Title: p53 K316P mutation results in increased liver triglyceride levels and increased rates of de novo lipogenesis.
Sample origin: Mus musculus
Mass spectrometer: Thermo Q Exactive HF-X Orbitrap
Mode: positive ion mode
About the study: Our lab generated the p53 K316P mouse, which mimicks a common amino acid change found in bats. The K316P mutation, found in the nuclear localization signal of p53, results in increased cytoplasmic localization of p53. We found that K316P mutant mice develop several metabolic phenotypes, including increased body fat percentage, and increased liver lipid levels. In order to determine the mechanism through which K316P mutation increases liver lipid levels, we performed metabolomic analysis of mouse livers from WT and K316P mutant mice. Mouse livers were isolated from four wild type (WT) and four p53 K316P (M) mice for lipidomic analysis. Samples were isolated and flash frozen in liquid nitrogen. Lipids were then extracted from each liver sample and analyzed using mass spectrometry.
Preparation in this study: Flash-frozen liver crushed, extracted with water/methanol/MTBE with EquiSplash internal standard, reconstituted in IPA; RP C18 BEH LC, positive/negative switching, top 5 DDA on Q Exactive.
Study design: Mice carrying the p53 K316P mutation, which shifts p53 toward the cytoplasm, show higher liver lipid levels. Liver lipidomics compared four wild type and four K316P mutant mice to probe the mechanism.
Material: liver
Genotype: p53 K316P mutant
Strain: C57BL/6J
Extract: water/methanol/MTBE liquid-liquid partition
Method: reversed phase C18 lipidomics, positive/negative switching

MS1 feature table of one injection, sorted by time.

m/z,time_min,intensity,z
1012.8364,13.13,7.4e6,1
1026.8505,13.13,7.3e6,1
793.6345,13.13,4.8e6,-
201.1639,13.13,3.3e6,-
936.8052,13.13,3.2e6,1
340.3940,13.13,2.5e6,-
951.8215,13.13,2.4e6,-
788.6759,13.15,2.1e7,1
975.7432,13.15,1.8e7,1
1013.7012,13.15,1.4e7,1
1518.0279,13.15,1.1e7,-
695.5030,13.15,7.3e6,1
976.8317,13.15,7.1e6,1
823.6825,13.15,6.3e6,1
1522.9777,13.15,6.0e6,1
1371.9331,13.15,5.2e6,1
543.4413,13.15,4.7e6,-
861.6370,13.15,3.7e6,1
1202.8565,13.15,3.6e6,-
780.5531,13.15,3.2e6,-
1130.8738,13.15,3.1e6,-
1062.8469,13.15,2.4e6,-
1076.8610,13.15,2.4e6,-
857.7020,13.15,2.1e6,-
1201.8646,13.15,1.9e6,-
964.7954,13.15,1.8e6,1
1504.0079,13.15,1.7e6,-
326.3782,13.15,1.5e6,-
762.5965,13.15,1.4e6,-
826.6920,13.15,1.4e6,-
813.5481,13.15,1.3e6,-
648.7379,13.17,1.7e7,1
874.7274,13.17,1.6e7,-
1414.9776,13.17,1.5e7,1
936.7602,13.17,8.9e6,1
1156.8883,13.17,7.2e6,1
963.8250,13.17,6.2e6,-
676.6614,13.17,5.1e6,-
974.7290,13.17,4.9e6,-
984.8040,13.17,4.8e6,1
828.7088,13.17,3.9e6,1
935.7932,13.17,2.8e6,-
635.5968,13.17,2.6e6,-
367.3209,13.17,1.9e6,-
631.6220,13.17,1.0e6,-
1018.7852,13.20,1.2e7,1
1419.9286,13.20,8.1e6,1
619.6025,13.20,6.5e6,1
1462.9242,13.20,5.5e6,-
661.6129,13.20,4.1e6,-
696.6498,13.20,2.1e6,-
858.7085,13.20,2.0e6,-
789.6173,13.20,1.9e6,-
673.5188,13.20,1.7e6,-
941.8026,13.22,7.3e6,-
896.7543,13.22,6.1e6,-
593.4570,13.22,5.8e6,1
496.4444,13.22,4.9e6,-
636.6650,13.22,3.9e6,-
523.4731,13.22,3.6e6,1
967.8182,13.22,3.1e6,-
902.8174,13.22,2.8e6,1
550.4912,13.22,1.6e6,-
738.6605,13.24,2.1e7,1
712.6453,13.24,2.1e7,1
881.7432,13.24,2.0e7,-
467.4098,13.24,1.1e7,1
439.3784,13.24,7.6e6,1
1169.7420,13.24,7.6e6,1
493.4258,13.24,7.4e6,1
465.3943,13.24,6.5e6,-
813.6862,13.24,3.6e6,-
812.6115,13.24,3.5e6,1
1487.9374,13.26,2.3e7,1
930.7538,13.26,2.1e7,1
491.4096,13.26,1.1e7,1
1551.1006,13.26,1.0e7,1
1187.7480,13.26,8.3e6,1
1537.0848,13.26,7.0e6,1
1431.9708,13.26,5.6e6,1
1456.9968,13.26,4.8e6,-
1509.0504,13.26,4.4e6,1
583.4720,13.26,4.0e6,-
687.6294,13.26,3.0e6,-
863.7107,13.26,2.8e6,-
735.4972,13.26,2.5e6,-
873.4649,13.26,2.4e6,-
833.4720,13.26,2.4e6,-
1203.8584,13.26,1.8e6,-
226.2165,13.26,1.8e6,-
519.4412,13.28,2.5e7,1
890.7803,13.28,2.0e7,1
577.5199,13.28,1.7e7,-
591.4986,13.28,6.2e6,1
697.5187,13.28,4.1e6,-
864.7642,13.28,3.3e6,-
900.8015,13.28,3.0e6,-
1502.8987,13.28,3.0e6,1
338.2771,13.28,1.8e6,-
788.8976,13.28,1.8e6,-
835.6004,13.28,1.7e6,-
617.5139,13.31,9.9e6,1
916.7954,13.31,6.8e6,1
710.7017,13.31,5.3e6,-
1044.8009,13.31,4.0e6,1
666.6764,13.31,3.8e6,-
957.7723,13.31,3.1e6,-
939.6848,13.33,2.7e7,-
1203.3357,13.33,2.1e7,1
973.7258,13.33,2.0e7,1
791.6958,13.33,1.9e7,1
1202.3358,13.33,1.7e7,-
671.5031,13.33,1.5e7,1
1002.8480,13.33,1.2e7,1
1517.0258,13.33,1.1e7,-
989.7006,13.33,1.1e7,1
960.8014,13.33,7.6e6,-
517.4250,13.33,6.4e6,1
799.6793,13.33,6.3e6,1
955.7594,13.33,4.3e6,-
639.4992,13.33,2.8e6,-
923.7681,13.33,2.4e6,-
1092.7681,13.33,1.7e6,-
988.8346,13.35,1.4e7,1
521.4571,13.35,1.3e7,-
619.4727,13.35,1.1e7,1
863.6525,13.35,1.0e7,1
660.6651,13.35,9.9e6,1
1519.0379,13.35,6.9e6,1
821.6630,13.35,6.7e6,1
1526.0106,13.35,5.6e6,1
926.8187,13.35,5.2e6,-
296.2950,13.35,2.6e6,-
847.6796,13.37,2.9e7,1
889.6688,13.37,2.5e7,1
854.7231,13.37,1.6e7,1
947.7122,13.37,1.1e7,-
1437.9807,13.37,1.1e7,1
910.7872,13.37,8.4e6,1
912.8067,13.37,7.6e6,1
884.7693,13.37,3.6e6,-
883.7180,13.37,3.1e6,-
845.6653,13.37,2.2e6,-
1458.0024,13.37,2.1e6,-
897.6957,13.40,2.7e7,1
938.8195,13.40,2.2e7,1
952.8333,13.40,2.0e7,1
940.6876,13.40,1.7e7,-
833.7024,13.40,5.7e6,1
950.8180,13.40,4.7e6,1
1775.4192,13.40,4.2e6,1
1523.9922,13.40,3.6e6,1
343.2956,13.40,3.2e6,-
1771.4755,13.42,6.1e6,1
615.4991,13.42,4.8e6,-
1725.4034,13.42,4.6e6,-
752.6764,13.42,2.7e6,-
859.7174,13.44,1.1e7,1
937.8047,13.44,8.1e6,-
1801.4345,13.44,7.5e6,1
886.7493,13.44,7.1e6,-
1778.4403,13.44,5.0e6,-
1800.4296,13.44,4.2e6,-
1745.4581,13.44,4.1e6,1
369.4288,13.44,3.8e6,-
912.7594,13.44,3.6e6,-
1821.4941,13.44,2.9e6,-
261.2216,13.44,2.5e6,-
1795.4814,13.44,2.4e6,1
765.6044,13.44,1.8e6,-
965.7015,13.46,3.0e7,1
1014.8504,13.46,1.7e7,1
1028.8664,13.46,1.6e7,1
986.8149,13.46,5.5e6,1
1185.8452,13.46,4.1e6,-
1000.8317,13.46,3.3e6,-
293.2264,13.46,3.2e6,-
1399.9659,13.49,1.8e7,1
1447.9625,13.49,1.8e7,1
976.7459,13.49,8.0e6,-
999.7428,13.49,7.1e6,-
778.6923,13.49,4.8e6,-
311.2370,13.49,4.5e6,-
279.0935,13.49,4.2e6,-
335.2582,13.49,2.2e6,-
863.6924,13.51,1.5e7,1
973.7271,13.51,1.4e7,1
977.7574,13.51,1.2e7,-
696.5070,13.51,1.0e7,-
1158.9064,13.51,9.6e6,-
989.7019,13.51,6.4e6,1
724.7180,13.51,6.4e6,-
1416.9929,13.51,6.3e6,1
991.7144,13.51,5.1e6,-
808.5852,13.51,2.9e6,-
830.7233,13.53,2.0e7,1
695.5034,13.53,1.4e7,-
673.5202,13.53,8.9e6,1
938.7779,13.53,6.5e6,-
811.6057,13.53,4.1e6,-
1276.3549,13.55,2.3e7,-
1490.9542,13.55,6.2e6,-
1553.1193,13.55,3.9e6,-
804.7074,13.55,3.6e6,-
585.4879,13.58,2.4e7,1
1499.9924,13.58,2.1e7,1
569.4566,13.58,1.9e7,1
865.7296,13.58,1.1e7,-
887.7103,13.58,6.3e6,-
240.2322,13.58,5.9e6,-
296.2948,13.58,2.7e6,-
587.5034,13.60,1.6e7,1
931.7652,13.60,1.6e7,-
561.4879,13.60,1.6e7,-
1016.8657,13.60,8.1e6,1
979.7753,13.60,7.7e6,1
839.7110,13.60,7.5e6,-
559.4727,13.60,7.2e6,1
1030.8744,13.60,5.4e6,-
892.7949,13.60,5.0e6,1
1798.4908,13.60,4.1e6,-
990.8488,13.62,2.9e7,1
1022.8169,13.62,2.3e7,1
1004.8631,13.62,2.2e7,1
766.6913,13.62,1.4e7,1
962.8155,13.62,1.1e7,1
889.7267,13.62,7.7e6,-
1001.7566,13.62,5.8e6,-
885.7301,13.62,5.7e6,-
961.7988,13.62,4.7e6,-
1824.5139,13.62,4.3e6,-
268.2636,13.62,4.3e6,-
287.2370,13.62,3.9e6,-
915.7400,13.62,3.5e6,-
823.6784,13.64,2.0e7,1
519.4413,13.64,1.9e7,1
958.7862,13.64,8.8e6,1
578.5220,13.64,8.2e6,-
493.4254,13.64,6.7e6,-
1505.0316,13.64,6.5e6,-
467.4099,13.64,4.1e6,-
1803.4540,13.64,3.8e6,-
975.7434,13.67,2.7e7,1
675.5351,13.67,1.7e7,1
865.6690,13.67,1.2e7,1
914.8204,13.69,1.2e7,1
956.7796,13.69,1.2e7,-
671.5032,13.69,1.1e7,1
928.8329,13.69,9.5e6,1
1748.4839,13.69,8.5e6,-
891.6845,13.71,2.9e7,1
940.8355,13.71,2.7e7,1
545.4570,13.71,2.5e7,1
955.8536,13.71,1.8e7,-
1723.4749,13.71,1.5e7,1
218.6840,13.71,1.2e7,-
263.2371,13.71,9.6e6,-
1697.4616,13.71,8.7e6,1
1728.4297,13.71,7.8e6,-
1754.4406,13.71,7.1e6,1
617.5137,13.73,1.8e7,1
525.4672,13.73,4.0e6,-
861.7325,13.76,2.1e7,1
918.7031,13.76,1.7e7,-
1749.4923,13.76,1.6e7,1
1350.3740,13.78,2.1e7,1
835.7185,13.78,1.5e7,1
1825.5231,13.80,1.1e7,-
886.7337,13.80,7.6e6,-
261.2214,13.80,6.9e6,-
990.8500,13.82,1.8e7,-
1773.4934,13.82,1.5e7,1
1004.8641,13.82,1.3e7,-
311.2369,13.82,8.8e6,-
1799.5064,13.82,8.7e6,1
1030.8784,13.82,4.6e6,-
957.7771,13.82,4.1e6,-
941.7021,13.85,1.9e7,-
961.8008,13.85,6.9e6,-
1480.0295,13.87,2.7e7,1
1475.9948,13.87,2.4e7,1
1471.0379,13.87,2.1e7,1
1497.0585,13.87,1.2e7,1
1502.0090,13.87,1.1e7,1
535.4728,13.87,9.5e6,-
1016.8677,13.87,5.6e6,-
841.7288,13.89,2.7e7,1
954.8479,13.89,2.2e7,-
1445.0236,13.89,9.4e6,1
977.7567,13.89,8.7e6,-
673.5205,13.89,8.0e6,1
806.7225,13.89,7.8e6,-
1401.9818,13.89,7.7e6,-
585.4888,13.91,2.4e7,1
867.7434,13.91,2.1e7,-
889.7227,13.91,1.6e7,1
677.5498,13.91,1.4e7,1
969.7280,13.91,1.2e7,-
559.4729,13.91,7.4e6,-
963.8151,13.91,6.5e6,-
1006.8810,13.94,2.5e7,1
1024.8327,13.94,1.9e7,1
964.8302,13.94,1.1e7,1
1827.5418,13.94,9.6e6,-
1019.8822,13.94,7.0e6,-
613.5200,13.94,5.6e6,-
641.5139,13.94,5.2e6,-
980.8657,13.96,2.4e7,1
1801.5207,13.96,1.5e7,1
1775.5044,13.96,1.3e7,1
887.7452,13.96,1.1e7,1
563.5030,13.96,1.1e7,-
589.5189,13.96,1.1e7,-
1807.4826,13.96,9.9e6,-
338.2773,13.96,5.2e6,-
1424.3914,13.98,2.1e7,-
269.2264,13.98,1.4e7,-
287.2371,13.98,1.2e7,-
1781.4648,13.98,1.0e7,1
938.8105,13.98,9.1e6,1
957.7920,14.00,2.4e7,1
1751.5057,14.00,1.6e7,1
979.7711,14.00,1.2e7,1
675.5355,14.03,2.2e7,-
311.2581,14.03,7.5e6,-
523.4726,14.05,2.8e7,1
1675.4793,14.05,2.1e7,-
864.7495,14.07,1.4e7,-
944.8549,14.07,1.0e7,-
893.6984,14.09,2.9e7,1
956.8663,14.09,2.9e7,1
337.2737,14.09,1.9e7,-
263.2369,14.09,1.5e7,-
1732.4592,14.09,8.2e6,1
903.7937,14.09,6.0e6,-
863.7495,14.12,1.6e7,-
914.8230,14.12,1.3e7,-
617.5128,14.12,1.1e7,-
311.2370,14.14,8.5e6,-
1778.5296,14.16,1.4e7,1
992.8632,14.16,1.1e7,-
1804.5437,14.16,8.5e6,-
943.8517,14.19,2.3e7,-
1498.4133,14.19,1.6e7,-
901.7242,14.19,1.4e7,1
1430.0126,14.19,8.3e6,1
944.7205,14.19,6.4e6,-
1456.0283,14.19,4.2e6,-
1499.4138,14.21,2.6e7,1
647.5030,14.21,1.3e7,1
714.6199,14.21,7.9e6,-
369.3517,14.23,2.7e7,1
959.8062,14.23,2.4e7,1
843.7472,14.23,1.5e7,1
808.7391,14.23,9.0e6,-
1000.8335,14.25,2.9e7,1
869.7605,14.25,2.4e7,-
891.7395,14.25,1.9e7,1
615.5355,14.25,1.8e7,1
1009.9022,14.25,1.8e7,-
1051.9144,14.25,1.7e7,1
537.4880,14.25,1.4e7,-
679.5656,14.25,1.2e7,-
966.8445,14.25,1.1e7,-
895.7651,14.25,9.7e6,-
1026.8473,14.25,9.4e6,1
894.7554,14.25,8.7e6,-
971.7458,14.25,7.4e6,-
1020.8941,14.25,6.9e6,-
931.8515,14.25,5.7e6,-
1006.8807,14.25,4.7e6,-
945.7296,14.28,2.8e7,1
242.2842,14.28,2.6e7,-
1008.8969,14.28,1.7e7,-
1805.5522,14.28,1.2e7,1
613.5199,14.28,1.1e7,1
1831.5728,14.28,6.4e6,1
965.8325,14.28,5.2e6,-
1035.9114,14.28,4.7e6,-
982.8808,14.30,2.4e7,1
981.7904,14.30,1.5e7,1
962.8166,14.30,1.4e7,1
1784.4990,14.30,7.4e6,1
1810.5069,14.30,7.4e6,1
980.8604,14.30,5.8e6,-
938.8172,14.32,2.7e7,1
1755.5380,14.32,1.4e7,-
1781.5486,14.32,1.4e7,-
287.2367,14.32,1.1e7,-
961.8150,14.32,1.0e7,-
867.8349,14.32,8.1e6,-
831.7418,14.35,2.1e7,-
1575.4311,14.35,1.6e7,-
523.4729,14.37,1.7e7,-
1783.5692,14.37,1.5e7,-
869.6990,14.37,6.8e6,-
339.2893,14.39,2.0e7,-
865.7674,14.39,2.0e7,1
905.8127,14.39,7.0e6,-
265.2524,14.39,5.5e6,-
